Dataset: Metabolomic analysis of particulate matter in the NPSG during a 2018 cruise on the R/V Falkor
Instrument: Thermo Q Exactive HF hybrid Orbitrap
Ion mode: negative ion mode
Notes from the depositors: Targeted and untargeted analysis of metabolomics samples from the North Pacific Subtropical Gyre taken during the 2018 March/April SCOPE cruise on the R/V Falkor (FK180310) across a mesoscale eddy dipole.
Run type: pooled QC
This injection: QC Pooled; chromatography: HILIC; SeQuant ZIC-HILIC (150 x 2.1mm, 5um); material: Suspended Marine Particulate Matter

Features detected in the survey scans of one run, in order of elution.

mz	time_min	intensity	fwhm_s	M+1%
291.145	11.13	9.4e4	5	-
217.072	11.13	8.9e4	10	-
61.005	11.14	1.7e5	30	-
127.896	11.14	7.9e4	9	-
131.034	11.16	5.9e5	90	-
116.933	11.16	1.7e5	48	-
116.928	11.16	1.1e5	10	-
94.956	11.16	1.1e5	12	-
87.044	11.17	3.8e5	122	-
83.993	11.17	1.2e5	27	-
198.956	11.17	8.9e4	15	-
114.935	11.19	3.1e5	22	-
61.037	11.19	1.3e5	13	-
152.970	11.19	8.7e4	20	-
60.974	11.20	1.8e5	6	-
94.963	11.20	9.9e4	8	-
151.039	11.20	8.9e4	6	-
158.008	11.22	1.4e5	14	-
129.091	11.23	2.2e5	20	-
61.009	11.23	1.2e5	8	-
177.040	11.26	2.6e5	64	-
61.009	11.26	1.9e5	48	-
103.039	11.26	1.4e5	47	-
180.958	11.26	7.4e4	11	-
196.025	11.28	1.8e5	49	-
333.156	11.28	1.0e5	18	-
60.016	11.28	9.5e4	6	-
193.973	11.28	7.7e4	7	-
136.051	11.29	5.6e5	5	-
65.013	11.29	5.6e5	4	-
82.029	11.29	5.4e5	4	-
68.013	11.29	5.1e5	5	-
81.045	11.29	4.7e5	4	-
82.040	11.29	3.9e5	5	-
107.024	11.29	3.6e5	4	-
123.055	11.29	3.6e5	5	-
150.067	11.29	3.5e5	4	-
65.997	11.29	3.1e5	8	-
105.045	11.29	3.0e5	4	-
124.051	11.29	2.3e5	7	-
108.019	11.29	2.2e5	14	-
110.035	11.29	2.1e5	14	-
96.911	11.29	1.9e5	22	-
94.913	11.29	1.8e5	14	-
108.056	11.29	1.4e5	6	-
135.944	11.29	9.5e4	6	-
90.009	11.31	1.9e5	5	-
221.067	11.31	1.5e5	17	-
233.103	11.31	1.2e5	8	-
171.102	11.31	1.0e5	9	-
60.870	11.32	5.1e5	12	-
60.957	11.32	2.8e5	87	-
227.445	11.32	1.7e5	18	-
115.003	11.32	1.2e5	6	-
152.035	11.32	8.3e4	6	-
72.008	11.34	1.0e5	10	-
101.023	11.35	2.7e5	188	-
116.928	11.35	1.2e5	17	-
60.979	11.37	1.7e5	27	-
138.019	11.37	1.3e5	21	-
61.017	11.38	3.1e5	10	-
155.071	11.41	1.2e5	9	-
60.957	11.43	2.2e5	6	-
146.072	11.43	1.5e5	5	-
114.019	11.44	1.5e5	15	-
77.053	11.44	1.1e5	12	-
185.154	11.44	1.0e5	12	-
128.034	11.46	1.2e5	18	-
61.002	11.47	6.2e5	4	-
138.066	11.49	1.6e5	9	-
83.049	11.49	1.3e5	13	-
94.963	11.49	1.1e5	27	-
135.944	11.49	8.8e4	7	-
233.103	11.50	1.0e5	4	-
141.965	11.50	9.5e4	6	-
127.896	11.50	8.2e4	7	-
61.027	11.52	2.5e5	5	-
148.032	11.52	1.1e5	27	-
201.113	11.52	1.1e5	12	-
171.102	11.52	9.1e4	15	-
171.015	11.53	1.7e5	21	-
198.956	11.53	1.1e5	8	-
229.108	11.53	6.8e4	5	-
217.108	11.55	9.0e4	11	-
82.029	11.56	5.3e5	4	-
130.040	11.56	3.6e5	7	-
107.024	11.56	3.5e5	5	-
173.082	11.56	1.8e5	13	-
121.040	11.56	1.7e5	15	-
96.911	11.56	1.5e5	9	-
115.003	11.56	1.0e5	13	-
199.061	11.56	9.3e4	9	-
142.962	11.56	9.1e4	7	-
94.913	11.58	1.4e5	11	-
83.993	11.60	1.4e5	32	-
61.007	11.60	1.2e5	13	-
256.947	11.61	1.4e5	28	-
60.979	11.61	1.4e5	9	-
135.982	11.61	1.1e5	18	-
61.017	11.63	2.7e5	17	-
60.957	11.63	2.1e5	12	-
101.035	11.63	1.7e5	17	-
180.958	11.63	9.7e4	7	-
273.135	11.64	1.0e5	8	-
61.004	11.66	1.9e5	25	-
64.000	11.66	1.2e5	8	-
191.975	11.67	2.3e5	26	-
80.964	11.69	5.5e5	29	-
90.009	11.69	2.0e5	4	-
61.010	11.69	1.4e5	5	-
157.086	11.69	1.2e5	13	-
333.156	11.69	9.0e4	10	-
273.099	11.69	8.8e4	9	-
61.027	11.70	2.6e5	24	-
155.071	11.70	1.3e5	6	-
87.019	11.70	9.3e4	5	-
99.019	11.70	7.8e4	5	-
174.941	11.72	1.1e5	44	-
156.942	11.73	1.8e5	132	-
227.445	11.76	1.8e5	10	-
116.019	11.76	1.3e5	44	-
116.928	11.76	1.2e5	30	-
117.055	11.76	7.4e4	15	-
60.974	11.78	1.7e5	42	-
96.008	11.78	1.3e5	15	-
92.024	11.79	6.3e5	4	-
163.062	11.79	6.2e5	5	-
134.035	11.79	6.1e5	5	-
121.051	11.79	5.6e5	7	-
68.013	11.79	5.5e5	5	-
105.045	11.79	5.3e5	6	-
82.029	11.79	5.2e5	5	-
171.067	11.79	5.2e5	7	-
107.024	11.79	5.0e5	4	-
122.035	11.79	4.7e5	6	-
175.062	11.79	4.5e5	5	-
82.040	11.79	4.2e5	4	-
95.024	11.79	4.0e5	5	-
186.078	11.79	3.9e5	10	-
150.067	11.79	3.8e5	9	-
65.997	11.79	3.4e5	8	-
189.078	11.79	3.3e5	6	-
147.067	11.79	3.2e5	6	-
110.035	11.79	3.2e5	4	-
124.051	11.79	3.0e5	4	-
162.067	11.79	2.9e5	6	-
187.062	11.79	2.7e5	15	-
173.009	11.79	2.5e5	69	-
108.019	11.79	2.4e5	12	-
144.056	11.79	2.4e5	11	-
138.066	11.79	2.4e5	8	-
177.077	11.79	2.3e5	8	-
93.008	11.79	2.3e5	7	-
149.046	11.79	2.3e5	6	-
137.035	11.79	2.2e5	10	-
111.055	11.79	2.2e5	21	-
146.072	11.79	2.2e5	9	-
216.089	11.79	2.1e5	4	-
121.040	11.79	2.0e5	5	-
114.019	11.79	1.9e5	22	-
94.913	11.79	1.9e5	5	-
198.078	11.79	1.9e5	13	-
160.051	11.79	1.8e5	9	-
202.073	11.79	1.8e5	5	-
173.082	11.79	1.7e5	12	-
97.040	11.79	1.5e5	10	-
96.911	11.79	1.5e5	20	-
133.040	11.79	1.4e5	5	-
119.024	11.79	1.4e5	5	-
100.039	11.79	1.3e5	19	-
128.034	11.79	1.2e5	24	-
61.004	11.79	1.1e5	5	-
190.073	11.81	1.9e5	6	-
61.010	11.81	1.6e5	7	-
151.039	11.81	8.5e4	12	-
157.051	11.82	4.9e5	5	-
118.040	11.82	4.5e5	7	-
172.062	11.82	2.3e5	8	-
61.036	11.82	1.8e5	16	-
111.019	11.82	1.1e5	17	-
198.956	11.87	8.5e4	5	-
61.017	11.88	5.1e5	5	-
82.029	11.90	4.7e5	15	-
163.062	11.90	4.7e5	5	-
131.035	11.90	3.3e5	6	-
99.019	11.90	1.9e5	12	-
155.071	11.90	1.1e5	31	-
133.051	11.91	2.9e5	25	-
80.011	11.91	1.9e5	132	-
233.103	11.93	9.8e4	12	-
105.935	11.93	6.6e4	5	-
61.010	11.94	1.6e5	9	-
111.044	11.94	8.1e4	5	-
61.004	11.96	1.2e5	13	-
201.113	11.96	8.9e4	10	-
72.008	11.97	9.2e4	8	-
61.036	12.00	2.4e5	42	-
94.963	12.00	1.3e5	44	-
60.016	12.00	1.1e5	12	-
87.019	12.00	7.4e4	6	-
61.027	12.02	2.5e5	32	-
243.124	12.02	1.5e5	72	-
60.974	12.03	1.8e5	33	-
96.008	12.05	1.4e5	10	-
256.947	12.05	1.2e5	22	-
198.078	12.05	9.0e4	7	-
115.003	12.06	1.1e5	27	-
135.944	12.11	1.4e5	14	-
138.019	12.11	1.2e5	36	-
237.124	12.11	1.1e5	20	-
100.039	12.11	8.6e4	14	-
177.040	12.12	1.3e5	11	-
60.870	12.14	5.9e5	19	-
165.019	12.14	2.8e5	16	-
157.015	12.14	1.8e5	36	-
84.008	12.15	1.6e5	42	-
271.119	12.17	8.7e4	23	-
68.013	12.19	5.1e5	8	-
65.013	12.19	4.8e5	5	-
148.051	12.19	4.3e5	8	-
92.024	12.19	4.1e5	10	-
147.067	12.19	1.8e5	11	-
125.035	12.19	1.7e5	5	-
198.078	12.19	1.5e5	6	-
72.008	12.19	8.8e4	4	-
134.072	12.19	8.1e4	6	-
90.009	12.20	1.7e5	8	-
202.073	12.20	1.3e5	6	-
180.958	12.20	1.1e5	6	-
61.017	12.22	5.8e5	15	-
158.008	12.22	1.5e5	29	-
136.076	12.22	1.1e5	15	-
168.005	12.22	1.0e5	34	-
237.125	12.23	8.3e4	5	-
275.114	12.23	8.1e4	6	-
133.013	12.25	2.9e5	27	-
122.035	12.26	3.9e5	9	-
121.040	12.26	1.9e5	8	-
96.056	12.26	1.4e5	7	-
94.913	12.26	1.4e5	14	-
172.062	12.26	1.2e5	14	-
111.019	12.26	1.2e5	15	-
146.035	12.26	1.2e5	6	-
164.046	12.26	9.8e4	5	-
121.051	12.28	4.6e5	5	-
118.040	12.28	4.0e5	4	-
131.035	12.28	3.7e5	4	-
120.056	12.28	3.5e5	10	-
157.051	12.28	3.3e5	4	-
146.072	12.28	1.4e5	12	-
144.056	12.28	1.2e5	14	-
61.018	12.29	2.8e5	10	-
227.445	12.29	1.9e5	19	-
61.010	12.29	1.4e5	11	-
116.024	12.29	7.9e4	14	-
114.935	12.31	3.3e5	69	-
61.002	12.34	4.7e5	7	-
217.108	12.35	1.0e5	13	-
136.076	12.35	8.6e4	9	-
206.952	12.37	3.0e5	38	-
113.060	12.38	9.1e4	8	-
263.114	12.38	8.3e4	5	-
168.005	12.40	1.1e5	7	-
94.913	12.44	1.3e5	15	-
185.082	12.46	1.7e5	29	-
155.071	12.46	1.2e5	9	-
237.125	12.46	1.1e5	8	-
198.078	12.46	1.0e5	17	-
116.019	12.46	7.6e4	6	-
227.442	12.47	2.0e5	48	-
147.067	12.47	1.8e5	17	-
96.911	12.47	1.3e5	19	-
115.075	12.49	4.9e5	153	-
87.044	12.49	3.5e5	100	-
60.975	12.49	1.9e5	7	-
61.002	12.50	3.9e5	9	-
97.065	12.50	1.5e5	11	-
65.013	12.52	6.2e5	5	-
92.024	12.52	4.9e5	8	-
108.019	12.52	2.4e5	25	-
125.035	12.52	2.2e5	5	-
121.040	12.52	2.0e5	11	-
93.008	12.52	1.6e5	5	-
111.019	12.52	1.5e5	8	-
96.008	12.52	1.4e5	11	-
83.993	12.52	1.4e5	34	-
137.035	12.52	1.3e5	10	-
245.103	12.52	9.1e4	12	-
201.113	12.52	8.5e4	8	-
102.988	12.53	3.6e5	126	-
201.077	12.53	1.9e5	11	-
150.959	12.53	1.4e5	18	-
233.103	12.53	1.1e5	8	-
105.935	12.53	1.0e5	20	-
160.051	12.53	1.0e5	10	-
149.962	12.55	1.4e5	41	-
135.982	12.55	8.8e4	26	-
60.974	12.58	1.6e5	9	-
60.870	12.61	5.7e5	8	-
97.040	12.61	1.1e5	12	-
60.979	12.61	1.0e5	4	-
113.060	12.61	9.9e4	7	-
199.170	12.64	3.2e5	223	-
136.076	12.64	1.3e5	15	-
165.019	12.64	1.1e5	13	-
198.956	12.64	1.1e5	19	-
116.019	12.64	1.1e5	14	-
157.086	12.64	1.1e5	20	-
138.019	12.64	1.0e5	20	-
146.071	12.65	1.1e5	9	-
284.268	12.65	1.0e5	9	-
117.003	12.67	1.5e5	13	-
160.979	12.67	1.0e5	5	-
61.017	12.70	5.7e5	9	-
214.071	12.70	3.4e5	44	-
291.145	12.70	9.3e4	8	-
61.998	12.72	1.7e5	4	-
94.963	12.72	1.4e5	11	-
256.947	12.72	1.2e5	17	-
187.097	12.72	1.2e5	18	-
273.135	12.73	1.3e5	68	-
136.051	12.75	5.9e5	6	-
122.035	12.75	5.0e5	5	-
82.040	12.75	3.8e5	5	-
133.051	12.75	3.2e5	5	-
95.024	12.75	3.1e5	5	-
110.035	12.75	2.8e5	12	-
190.073	12.75	1.7e5	9	-
111.019	12.75	1.6e5	21	-
171.102	12.75	1.3e5	67	-
92.024	12.76	6.0e5	9	-
65.013	12.76	5.6e5	5	-
82.029	12.76	5.2e5	4	-
121.051	12.76	5.0e5	9	-
163.062	12.76	4.8e5	5	-
60.957	12.76	2.5e5	10	-
99.019	12.76	2.2e5	8	-
121.040	12.76	1.7e5	10	-
173.082	12.76	1.5e5	23	-
243.124	12.76	1.5e5	39	-
96.008	12.76	1.5e5	19	-
89.013	12.76	1.3e5	14	-
185.154	12.76	9.7e4	15	-
100.003	12.76	8.2e4	7	-
168.005	12.76	7.5e4	5	-
84.008	12.78	1.5e5	21	-
191.093	12.78	9.0e4	5	-
317.161	12.78	8.6e4	19	-
61.027	12.79	2.7e5	11	-
217.108	12.79	1.3e5	17	-
284.268	12.81	1.0e5	15	-
227.441	12.82	1.9e5	21	-
128.034	12.82	1.2e5	25	-
135.982	12.82	1.0e5	11	-
83.049	12.82	9.3e4	11	-
237.125	12.82	8.6e4	15	-
61.002	12.84	5.1e5	5	-
61.009	12.84	1.6e5	35	-
97.065	12.84	1.2e5	16	-
144.056	12.85	1.5e5	18	-
560.876	12.85	1.4e5	35	-
105.935	12.85	1.1e5	8	-
201.113	12.85	8.3e4	7	-
60.870	12.87	5.3e5	10	-
165.019	12.87	1.1e5	14	-
61.027	12.90	2.7e5	7	-
187.097	12.90	1.1e5	11	-
135.944	12.91	1.7e5	37	-
231.088	12.91	1.6e5	38	-
138.019	12.91	8.6e4	7	-
65.013	12.93	6.1e5	5	-
125.899	12.93	2.0e5	16	-
245.103	12.93	9.7e4	12	-
108.019	12.94	3.8e5	8	-
95.024	12.94	3.0e5	5	-
99.019	12.94	2.3e5	5	-
125.035	12.94	1.9e5	16	-
114.019	12.94	1.7e5	42	-
96.056	12.94	1.3e5	9	-
216.089	12.94	9.7e4	9	-
60.870	12.96	6.3e5	8	-
94.963	12.96	9.1e4	11	-
161.045	12.99	1.6e5	14	-
137.035	12.99	1.6e5	19	-
194.930	13.02	1.9e5	11	-
171.991	13.05	3.7e5	4	-
159.066	13.05	3.5e5	24	-
186.078	13.05	2.7e5	12	-
210.908	13.05	2.5e5	5	-
187.062	13.05	2.2e5	4	-
157.051	13.06	6.2e5	9	-
105.045	13.06	5.8e5	11	-
121.051	13.06	5.7e5	12	-
148.051	13.06	5.6e5	9	-
171.067	13.06	5.0e5	9	-
150.067	13.06	4.3e5	15	-
238.879	13.06	3.5e5	5	-
116.024	13.06	3.0e5	4	-
189.078	13.06	2.7e5	11	-
61.036	13.06	2.6e5	20	-
